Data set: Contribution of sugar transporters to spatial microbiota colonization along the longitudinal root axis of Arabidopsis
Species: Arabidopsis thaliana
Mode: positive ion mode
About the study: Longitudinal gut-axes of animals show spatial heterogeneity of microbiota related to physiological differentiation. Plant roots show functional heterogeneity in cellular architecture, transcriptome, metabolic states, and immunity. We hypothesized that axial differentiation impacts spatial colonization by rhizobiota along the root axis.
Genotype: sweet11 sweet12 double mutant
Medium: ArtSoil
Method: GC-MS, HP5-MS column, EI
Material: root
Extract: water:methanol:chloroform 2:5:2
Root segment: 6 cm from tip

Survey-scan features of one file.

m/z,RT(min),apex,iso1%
156.0,10.51,1.4e3,-
229.1,10.51,5.4e3,17
117.0,10.51,4.2e3,-
132.0,10.51,2.5e3,-
129.0,10.51,2.4e3,-
145.0,10.52,1.1e3,-
201.0,10.52,1.0e3,-
185.0,10.52,1.3e3,-
218.1,10.53,1.5e3,-
142.0,10.54,2.8e3,-
71.0,10.56,1.7e3,-
85.0,10.56,1.5e3,-
109.0,10.56,1.0e3,-
283.1,10.57,5.7e3,32
337.1,10.57,3.4e3,35
70.0,10.57,2.1e3,-
82.0,10.57,2.1e3,-
195.0,10.57,1.4e3,-
282.0,10.57,1.2e3,-
129.1,10.57,5.4e3,-
157.1,10.57,4.2e3,16
171.0,10.57,2.1e3,-
111.0,10.57,1.8e3,-
88.0,10.57,1.2e3,-
352.1,10.58,2.8e3,32
83.0,10.58,1.5e3,-
186.0,10.58,1.1e3,-
209.0,10.60,1.8e3,23
252.0,10.60,1.1e3,-
98.0,10.60,9.5e2,-
128.0,10.61,2.3e3,-
243.0,10.61,1.6e3,28
141.0,10.61,1.2e3,-
169.0,10.61,9.3e2,-
115.0,10.61,1.9e3,-
187.0,10.63,1.8e3,-
174.0,10.63,1.2e3,-
189.0,10.63,1.1e3,-
188.0,10.64,1.6e3,-
86.0,10.64,1.2e3,-
205.0,10.64,9.6e2,-
263.0,10.64,9.3e2,-
221.0,10.64,2.4e3,-
262.0,10.64,2.3e3,-
159.9,10.64,2.2e3,-
87.0,10.64,1.7e3,-
235.0,10.64,1.0e3,-
276.0,10.64,9.7e2,-
365.1,10.64,2.1e3,37
208.0,10.65,1.1e3,-
144.0,10.66,1.2e3,-
142.0,10.66,1.2e3,-
281.0,10.67,1.6e3,-
98.0,10.68,1.5e3,-
141.0,10.70,1.4e3,-
257.0,10.71,1.5e3,28
328.0,10.72,1.1e3,-
225.0,10.72,9.0e2,-
270.0,10.72,1.3e3,-
283.1,10.74,9.3e2,32
89.0,10.77,1.3e3,-
262.0,10.77,1.1e3,-
365.1,10.77,9.4e2,-
173.0,10.77,2.9e3,21
172.1,10.77,2.5e3,-
191.0,10.78,2.2e3,-
326.9,10.78,1.2e3,23
179.0,10.79,2.1e3,20
210.9,10.79,3.7e3,17
253.0,10.79,1.8e3,-
206.0,10.82,4.6e3,-
142.0,10.82,4.5e3,-
337.1,10.82,2.2e3,37
352.1,10.82,1.6e3,36
68.0,10.82,1.0e3,-
164.9,10.82,9.3e2,-
283.1,10.83,3.4e3,-
100.0,10.83,2.2e3,-
284.1,10.83,1.1e3,-
243.0,10.83,2.1e3,24
188.0,10.86,2.0e3,-
103.9,10.86,9.6e2,-
89.0,10.87,1.2e3,-
172.0,10.87,1.8e3,-
97.0,10.87,1.8e3,-
173.0,10.87,2.8e3,-
262.1,10.87,2.8e3,-
113.9,10.87,1.1e3,-
416.1,10.89,4.1e3,-
504.1,10.89,3.5e3,-
222.0,10.89,1.0e3,-
399.0,10.89,4.7e3,36
417.0,10.89,3.3e3,26
248.9,10.89,1.0e3,-
505.1,10.89,2.9e3,49
325.0,10.89,2.1e3,34
382.9,10.89,1.6e3,40
221.0,10.90,4.3e3,-
384.9,10.90,1.4e3,23
159.0,10.90,9.1e2,-
271.1,10.90,5.9e3,27
200.0,10.91,1.3e3,-
113.0,10.91,1.0e3,-
98.0,10.91,2.8e3,-
70.0,10.91,1.7e3,-
71.0,10.92,3.1e3,-
85.0,10.92,2.3e3,-
99.0,10.92,1.5e3,-
218.0,10.92,1.0e3,-
117.0,10.92,3.9e3,-
143.0,10.92,1.8e3,-
266.0,10.92,1.1e3,-
337.0,10.92,9.7e2,-
192.9,10.92,9.6e2,-
191.1,10.92,6.1e3,-
265.1,10.92,3.3e3,-
171.0,10.92,2.9e3,-
263.1,10.92,2.5e3,-
306.1,10.92,1.8e3,-
192.0,10.92,1.5e3,-
264.0,10.92,8.9e2,-
190.1,10.93,6.5e3,-
101.0,10.93,4.8e3,-
175.0,10.93,4.6e3,-
319.0,10.93,1.8e3,-
176.0,10.93,1.2e3,-
305.1,10.93,1.0e3,-
170.0,10.93,9.1e2,-
335.1,10.93,4.5e3,30
307.1,10.93,3.9e3,32
217.0,10.93,3.4e3,-
155.0,10.93,1.2e3,-
176.9,10.93,1.2e3,-
141.0,10.95,9.5e2,-
208.9,10.95,1.3e3,23
243.0,10.97,1.5e3,-
123.1,10.99,2.7e3,-
97.1,10.99,5.8e3,-
99.1,10.99,4.4e3,-
81.0,10.99,1.6e3,-
64.9,10.99,9.1e2,-
67.0,11.00,2.5e3,-
109.1,11.00,2.4e3,-
95.0,11.00,1.4e3,-
98.0,11.00,1.4e3,-
179.1,11.00,1.5e3,-
176.0,11.01,1.6e3,-
86.0,11.02,2.5e3,-
200.0,11.02,2.0e3,-
112.0,11.02,9.8e2,-
161.1,11.02,6.9e3,-
101.0,11.02,5.7e3,-
146.0,11.02,3.6e3,-
274.1,11.02,1.1e3,-
114.0,11.02,9.6e2,-
100.0,11.03,5.0e3,-
128.0,11.03,3.6e3,-
87.0,11.03,2.3e3,-
145.0,11.03,2.2e3,-
102.0,11.03,1.8e3,-
89.0,11.03,1.7e3,-
162.0,11.03,1.6e3,-
115.0,11.03,5.6e3,-
88.0,11.03,3.0e3,-
111.0,11.03,2.5e3,-
201.0,11.03,1.1e3,-
185.0,11.03,1.1e3,-
275.0,11.03,9.4e2,-
258.0,11.03,8.8e2,-
163.0,11.03,8.8e2,-
243.0,11.03,5.2e3,25
141.0,11.03,1.6e3,-
172.0,11.04,1.1e3,-
227.1,11.05,2.0e3,-
221.0,11.06,3.1e3,-
341.0,11.06,1.7e3,-
355.0,11.06,1.2e3,-
222.0,11.07,1.0e3,-
281.0,11.10,1.6e3,-
121.1,11.11,5.4e3,11
185.0,11.11,3.0e3,-
172.1,11.11,2.6e3,-
124.0,11.11,1.3e3,-
169.0,11.11,9.6e2,-
189.0,11.11,9.3e2,-
113.1,11.11,6.7e3,-
173.1,11.11,6.0e3,-
95.0,11.11,5.3e3,-
70.1,11.11,5.2e3,-
121.0,11.11,4.5e3,14
87.0,11.11,3.7e3,-
116.0,11.11,3.5e3,-
61.0,11.11,2.7e3,-
81.0,11.11,2.6e3,-
101.0,11.11,2.4e3,-
171.0,11.11,2.3e3,-
93.0,11.11,2.3e3,-
82.1,11.11,2.1e3,-
89.0,11.11,2.1e3,-
91.0,11.11,1.8e3,-
199.0,11.11,1.7e3,-
228.1,11.11,1.6e3,-
68.0,11.11,1.4e3,-
108.0,11.11,1.2e3,-
138.0,11.11,1.1e3,-
214.1,11.11,5.3e3,-
71.1,11.11,3.8e3,-
137.1,11.11,2.8e3,-
110.0,11.11,2.5e3,-
208.0,11.11,1.6e3,-
227.1,11.11,1.6e3,-
187.0,11.11,1.3e3,-
114.0,11.11,1.2e3,-
201.1,11.12,6.2e3,21
115.0,11.12,2.6e3,-
105.0,11.12,1.9e3,-
87.9,11.12,1.3e3,-
67.0,11.12,2.4e3,-
198.0,11.12,1.6e3,-
167.0,11.12,1.1e3,-
191.0,11.12,1.9e3,-
340.9,11.14,1.3e3,-
142.0,11.14,2.1e3,-
174.1,11.15,6.0e3,-
175.0,11.15,1.4e3,-
369.1,11.15,2.4e3,-
268.0,11.15,1.1e3,-
267.0,11.16,2.0e3,-
355.0,11.16,9.1e2,-
349.1,11.16,2.9e3,19
217.0,11.17,2.0e3,-
166.0,11.17,1.0e3,-
205.0,11.17,1.5e3,-
221.0,11.18,2.6e3,-
167.0,11.18,9.9e2,-
114.0,11.20,2.6e3,-
117.0,11.22,5.2e3,-
128.0,11.23,5.5e3,-
143.0,11.23,2.5e3,-
61.0,11.23,2.0e3,-
293.1,11.23,1.6e3,27
219.1,11.23,3.9e3,-
189.0,11.23,1.8e3,-
349.1,11.23,1.3e3,-
348.1,11.23,1.3e3,-
222.9,11.23,1.1e3,-
208.0,11.24,1.9e3,-
220.0,11.24,1.6e3,-
116.0,11.24,1.2e3,-
216.0,11.24,2.2e3,-
163.0,11.24,1.7e3,16
203.0,11.24,1.7e3,-
292.1,11.24,1.5e3,-
160.0,11.24,1.0e3,-
188.1,11.25,6.4e3,-
202.0,11.25,6.2e3,-
306.1,11.25,2.5e3,35
101.0,11.25,2.3e3,-
204.0,11.25,2.2e3,-
142.0,11.25,1.9e3,-
244.0,11.25,1.4e3,-
190.0,11.25,1.1e3,-
334.1,11.25,1.6e3,-
172.0,11.25,1.2e3,-
245.0,11.25,9.9e2,-
70.0,11.25,2.0e3,-
214.0,11.26,1.2e3,-
273.0,11.26,9.0e2,-
121.6,11.27,2.1e3,-
140.0,11.27,2.7e3,-
121.3,11.27,2.0e3,-
154.0,11.27,1.6e3,-
228.0,11.27,1.1e3,-
238.0,11.27,1.4e3,-
112.9,11.27,1.2e3,-
93.8,11.27,1.1e3,-
283.1,11.28,2.0e3,-
222.0,11.28,1.4e3,-
112.0,11.28,1.1e3,-
170.0,11.28,1.1e3,-
254.0,11.28,1.1e3,-
84.0,11.28,5.5e3,-
237.1,11.28,3.2e3,-
186.0,11.28,1.4e3,-
224.0,11.29,1.5e3,-
297.1,11.29,1.9e3,32
198.0,11.29,1.3e3,-
143.0,11.32,5.6e3,-
232.1,11.32,2.1e3,-
144.8,11.32,1.8e3,-
221.0,11.32,1.3e3,-
216.1,11.33,6.0e3,-
142.0,11.33,4.9e3,-
214.1,11.33,1.8e3,-
102.0,11.33,1.3e3,-
246.1,11.33,6.0e3,-
100.0,11.33,5.8e3,-
144.1,11.33,2.4e3,-
247.1,11.33,1.9e3,-
113.9,11.33,1.6e3,-
68.0,11.33,1.3e3,-
218.0,11.33,1.0e3,-
172.1,11.33,4.6e3,-
258.0,11.36,2.1e3,26
299.0,11.36,1.6e3,30
185.0,11.37,1.9e3,-
144.0,11.38,2.7e3,-
228.1,11.38,1.5e3,-
85.0,11.38,2.9e3,-
252.0,11.38,1.4e3,-
114.0,11.38,1.2e3,-
381.1,11.38,9.6e2,-
109.1,11.39,7.1e3,-
87.0,11.39,3.0e3,-
116.1,11.39,2.7e3,-
121.0,11.39,1.9e3,-
125.0,11.39,1.2e3,-
193.9,11.39,1.0e3,-
216.1,11.39,6.6e3,-
132.0,11.39,6.3e3,-
215.1,11.39,4.3e3,-
217.1,11.39,4.0e3,-
96.1,11.39,3.6e3,-
95.1,11.39,3.6e3,-
201.1,11.39,3.1e3,-
129.0,11.39,2.7e3,-
61.0,11.39,2.1e3,-
145.0,11.39,1.9e3,-
257.1,11.39,1.7e3,-
82.0,11.39,1.2e3,-
218.1,11.39,1.2e3,-
138.0,11.39,9.3e2,-
84.0,11.39,2.1e3,-
187.0,11.39,1.1e3,-
171.0,11.40,3.4e3,-
329.1,11.40,1.3e3,-
206.0,11.40,1.2e3,-
113.0,11.43,1.0e3,-
107.0,11.45,5.5e3,-
221.0,11.46,2.1e3,-
278.2,11.46,6.9e3,27
151.0,11.46,8.9e2,-
120.0,11.47,2.1e3,-
243.1,11.48,1.5e3,-
245.0,11.49,1.1e3,-
271.0,11.50,1.4e3,31
93.0,11.50,1.8e3,-
108.0,11.51,1.1e3,-
327.1,11.51,3.0e3,30
211.0,11.51,2.5e3,24
205.0,11.53,1.7e3,23
447.0,11.53,1.2e3,45
293.1,11.53,9.3e2,-
292.1,11.53,2.1e3,-
217.0,11.53,1.6e3,-
220.0,11.54,1.1e3,-
111.0,11.54,1.1e3,-
317.1,11.54,1.5e3,31
84.0,11.54,1.3e3,-
83.1,11.55,3.5e3,-
231.0,11.55,2.4e3,-
201.1,11.55,1.4e3,21
160.0,11.55,9.6e2,-
232.0,11.55,9.5e2,-
192.0,11.55,9.2e2,-
193.0,11.55,8.9e2,-
135.9,11.56,9.6e2,-
191.0,11.56,3.4e3,-
140.0,11.56,9.6e2,-
228.0,11.58,1.1e3,-
220.1,11.60,3.0e3,-
218.1,11.60,2.9e3,-
243.2,11.61,3.5e3,21
281.0,11.62,3.1e3,-
267.0,11.62,2.4e3,-
326.9,11.62,1.4e3,28
295.1,11.63,5.8e3,-
341.0,11.63,4.7e3,32
355.0,11.63,3.9e3,34
296.1,11.63,2.0e3,-
205.0,11.63,1.2e3,-
324.9,11.63,1.6e3,34
297.0,11.63,1.3e3,-
219.1,11.63,2.5e3,-
159.0,11.65,1.7e3,-
125.0,11.65,1.2e3,-
83.1,11.66,3.1e3,-
215.0,11.66,1.7e3,-
66.9,11.66,1.9e3,-
243.0,11.68,1.2e3,-
220.0,11.68,2.1e3,-
244.0,11.69,9.6e2,-
232.0,11.69,9.1e2,-
362.2,11.69,9.9e2,-
292.1,11.70,3.4e3,32
205.0,11.70,2.0e3,-
204.0,11.71,2.9e3,-
160.0,11.71,9.6e2,-
94.9,11.72,8.9e2,-
83.0,11.73,2.2e3,-
